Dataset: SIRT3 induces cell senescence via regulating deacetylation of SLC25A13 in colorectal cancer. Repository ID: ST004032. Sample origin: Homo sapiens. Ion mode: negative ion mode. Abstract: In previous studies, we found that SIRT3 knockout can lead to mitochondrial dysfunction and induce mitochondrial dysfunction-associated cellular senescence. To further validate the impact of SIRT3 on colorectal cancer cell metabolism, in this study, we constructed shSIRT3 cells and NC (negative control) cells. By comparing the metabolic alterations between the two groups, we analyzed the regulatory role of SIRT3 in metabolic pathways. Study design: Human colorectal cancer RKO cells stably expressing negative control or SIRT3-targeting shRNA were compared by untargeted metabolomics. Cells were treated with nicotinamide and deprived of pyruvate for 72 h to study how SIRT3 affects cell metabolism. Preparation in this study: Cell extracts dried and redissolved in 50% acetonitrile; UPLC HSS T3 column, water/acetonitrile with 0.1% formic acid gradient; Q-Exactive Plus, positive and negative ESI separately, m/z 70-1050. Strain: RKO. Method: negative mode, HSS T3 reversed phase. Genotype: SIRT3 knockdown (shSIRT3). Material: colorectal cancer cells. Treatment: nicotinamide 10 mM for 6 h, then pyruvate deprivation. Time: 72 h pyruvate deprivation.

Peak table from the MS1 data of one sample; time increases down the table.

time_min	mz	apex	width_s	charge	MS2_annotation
8.09	345.078	2.9e6	4	-
8.09	586.140	2.4e6	3	-
8.10	283.067	5.7e7	4	1
8.10	89.023	3.0e7	10	1
8.10	596.168	1.0e7	3	1
8.10	251.077	9.0e6	4	1
8.10	566.157	7.5e6	3	1
8.10	551.147	6.6e6	3	-
8.10	362.049	4.7e6	4	-
8.10	601.150	3.9e6	3	1
8.10	534.168	3.2e6	3	-
8.10	303.049	2.8e6	4	-
8.10	318.060	2.8e6	4	-
8.10	151.024	2.7e6	4	-
8.10	117.017	2.5e6	165	-
8.12	257.077	2.6e7	4	1
8.12	303.082	1.9e7	4	1
8.12	296.099	1.3e7	4	1
8.12	579.025	6.6e6	11	1	Uridine 5'-diphosphoglucuronic acid, C15H22N2O18P2 [M-H]-
8.12	525.157	5.8e6	3	1
8.12	540.168	3.5e6	3	-
8.12	457.156	3.2e6	3	-	C18H25N4O10-
8.12	564.179	2.5e6	3	-
8.13	320.072	1.1e7	4	1
8.13	491.092	7.9e6	4	1
8.13	392.112	6.0e6	4	-
8.13	293.053	5.5e6	4	1
8.13	281.088	4.1e6	4	-
8.13	200.055	2.9e6	4	-	C8H10NO5-
8.13	411.025	2.7e6	4	-
8.13	495.100	2.5e6	5	2
8.13	531.139	2.4e6	4	-
8.15	348.086	7.9e6	5	1
8.15	662.155	7.1e6	5	1
8.15	378.133	4.8e6	4	-
8.15	376.079	4.7e6	5	1
8.15	184.060	2.7e6	4	-
8.15	447.154	2.4e6	4	-
8.15	432.107	2.4e6	5	1
8.16	287.087	6.9e7	5	1	C11H15N2O7-
8.16	241.082	4.5e7	4	1
8.16	304.078	1.8e7	5	1
8.16	310.115	1.7e7	5	1
8.16	277.059	1.6e7	4	-
8.16	310.001	6.3e6	5	1
8.16	279.056	5.2e6	3	-
8.16	406.160	5.1e6	3	-
8.16	382.099	5.0e6	4	1	S-N6-succinyladenosine, C14H17N5O8 [M-H]-
8.16	429.074	4.5e6	4	-
8.16	284.088	4.4e6	4	1
8.16	100.002	2.8e6	16	-
8.16	180.065	2.5e6	4	-
8.16	125.034	2.3e6	8	-
8.18	1029.434	1.3e7	4	1
8.18	402.096	3.7e6	5	-
8.18	686.139	3.6e6	6	1	3'-Dephosphocoenzyme A, C21H35N7O13P2S [M-H]-
8.18	378.096	3.0e6	5	1
8.21	296.113	4.2e6	4	1
8.23	445.138	3.3e6	5	1
8.23	245.113	2.4e6	9	-
8.23	88.002	2.2e6	24	-
8.24	218.102	2.8e8	4	1
8.24	437.212	4.1e7	4	1	C18H33N2O10-
8.24	89.023	2.3e7	5	-
8.24	87.007	6.0e6	109	-
8.24	472.157	5.4e6	4	1	C20H22N7O7-
8.24	146.080	4.0e6	4	-
8.24	272.022	3.5e6	4	-
8.24	490.124	2.5e6	4	-
8.24	286.090	2.5e6	5	-	C10H17NNaO7-
8.24	84.007	2.5e6	16	-
8.26	281.098	1.0e7	6	1
8.26	411.125	6.7e6	4	1
8.26	342.086	4.4e6	4	-	C12H16N5O5S-
8.26	318.027	3.7e6	5	1
8.26	254.079	3.0e6	5	-	C9H17NO5 [M+Cl]-
8.26	134.045	2.4e6	46	-
8.27	357.088	1.6e7	5	1
8.29	89.023	1.9e7	27	-
8.32	203.081	2.0e7	4	1
8.32	394.055	6.0e6	4	-
8.32	349.012	4.9e6	4	1
8.32	259.129	4.5e6	6	1
8.32	331.060	4.1e6	4	-
8.34	179.037	5.9e6	4	1
8.39	145.049	3.3e6	5	1
8.39	273.033	3.0e6	5	-	C13H10N2O3S [M-H]-
8.39	457.114	2.3e6	4	-
8.44	187.859	2.7e6	61	-
8.46	277.122	6.0e6	4	1
8.46	340.117	3.3e6	4	1
8.46	181.049	3.2e6	4	-
8.47	455.096	5.9e6	6	1
8.47	421.135	5.4e6	5	1	C18H21N4O8-
8.51	242.066	4.2e6	4	1
8.51	158.081	3.5e6	5	1
8.54	190.053	4.1e7	4	1
8.56	106.039	2.7e6	19	-
8.57	295.911	2.5e6	5	-
8.64	289.101	3.6e6	4	1
8.67	235.925	5.4e6	106	1
8.67	207.930	3.9e6	67	-
8.69	146.937	2.8e6	31	-
8.82	89.023	1.7e7	24	-
8.84	165.018	2.4e7	8	1
8.84	121.028	7.7e6	8	1
8.87	640.173	2.4e6	5	1
8.92	246.043	2.8e6	5	1
9.04	231.930	4.5e6	151	-
9.06	192.065	1.2e7	5	1
9.06	447.136	2.5e6	5	1
9.06	172.096	2.4e6	5	1
9.07	214.879	3.5e6	59	-
9.09	173.080	3.6e6	5	1
9.09	202.107	3.3e6	7	1
9.21	146.937	3.3e6	32	1
9.25	307.111	7.8e6	5	1
9.25	83.023	6.3e6	68	-
9.29	236.092	2.3e6	5	1
9.35	171.065	2.6e6	6	1
9.37	89.023	1.6e7	21	-
9.42	307.111	5.1e7	7	1
9.42	329.189	3.0e7	6	1
9.42	351.101	5.5e6	7	1
9.42	229.133	5.1e6	7	1
9.42	451.025	3.2e6	7	1
9.49	241.072	3.6e6	5	1
9.52	187.096	1.0e7	6	1
9.62	190.927	1.4e7	122	1
9.62	146.937	3.4e6	55	1
9.62	336.857	2.3e6	81	1
9.67	179.033	4.9e6	5	1
9.69	353.048	1.3e7	29	1
9.74	83.023	8.1e6	59	-
9.74	109.039	4.0e6	136	-
9.77	454.110	7.1e6	6	1
9.95	89.023	1.3e7	14	-
10.07	260.059	2.5e6	7	1
10.27	365.116	5.2e6	6	1
10.29	112.984	3.5e6	129	-
10.37	333.090	6.6e6	6	1	Penicillin G, C16H18N2O4S [M-H]-
10.37	192.047	3.7e6	6	1
10.37	116.927	3.2e6	44	-
10.40	436.282	9.6e6	49	-	C21H43NO6P-
10.40	478.292	6.2e6	81	-	LPE 18:1, C23H46NO7P [M-H]-
10.42	242.175	4.8e7	5	1	C13H24NO3-
10.44	83.023	7.6e6	8	-
10.44	116.927	3.7e6	4	-
10.45	106.039	8.9e6	79	-
10.45	526.163	3.3e6	14	1
10.55	116.927	4.3e6	7	-
10.59	244.136	2.2e6	13	1
10.70	186.102	2.6e6	9	1
10.77	480.308	4.1e6	25	1
10.79	540.329	1.1e8	27	1
10.79	530.300	2.2e6	26	1
10.83	116.927	5.8e6	17	-
10.85	83.023	5.8e6	27	-
10.97	394.295	5.2e6	4	1
10.98	599.318	2.8e6	79	-	LPI 18:0, C27H53O12P [M-H]-
11.00	343.071	4.7e6	8	1
11.03	221.081	2.5e7	6	1
11.03	834.526	2.5e6	79	1	PS 40:6, C46H78NO10P [M-H]-
11.14	462.297	1.2e7	22	1	C23H45NO6P-
11.16	112.984	4.0e6	47	-
11.28	253.143	8.4e6	6	1
11.28	83.023	4.1e6	9	-
11.28	209.153	3.0e6	6	1
11.32	566.344	8.4e7	20	1	LPC 18:1, C26H52NO7P [M+HCOO]-
11.34	506.322	2.7e6	20	1
11.37	115.919	4.2e6	22	-
11.37	87.007	3.6e6	51	-
11.47	265.147	1.4e7	48	-
11.47	776.542	1.4e7	79	-
11.47	804.573	1.2e7	84	1
11.47	802.558	1.1e7	80	1	PC 34:2, C42H80NO8P [M+HCOO]-
11.47	747.563	6.5e6	72	1
11.47	774.526	6.2e6	78	-	PC 32:2, C40H76NO8P [M+HCOO]-
11.47	830.589	5.2e6	85	1	PC 36:2, C44H84NO8P [M+HCOO]-
11.47	778.554	2.9e6	79	-
11.49	554.344	3.0e6	32	1
11.49	800.542	2.5e6	79	1	PC 34:3, C42H78NO8P [M+HCOO]-
11.51	512.298	1.7e7	5	1	LPC 14:0, C22H46NO7P [M+HCOO]-
11.54	498.261	4.4e6	6	1	LPE 20:5, C25H42NO7P [M-H]-
11.56	777.545	6.4e6	80	-
11.56	748.511	4.4e6	77	1	C38H74NO8P [M+HCOO]-
11.57	424.246	5.7e6	5	1
11.57	112.984	4.4e6	26	-
11.57	745.548	2.3e6	68	-	SM 34:2;O2, C39H77N2O6P [M+HCOO]-
11.60	83.023	3.8e6	18	-
11.62	420.249	3.5e7	5	1	C22H34N3O5-
11.62	374.243	1.3e7	5	1
11.65	512.298	6.8e7	6	1	LPC 14:0, C22H46NO7P [M+HCOO]-
11.65	450.261	2.8e7	5	1	LPE 16:1, C21H42NO7P [M-H]-
11.65	452.278	2.9e6	6	1
11.70	526.350	4.7e6	16	1	C25H53NO8P-
11.72	116.927	1.5e7	51	-
11.72	112.984	4.1e6	28	-
11.77	194.081	6.4e6	5	1
11.78	450.261	5.2e7	6	1
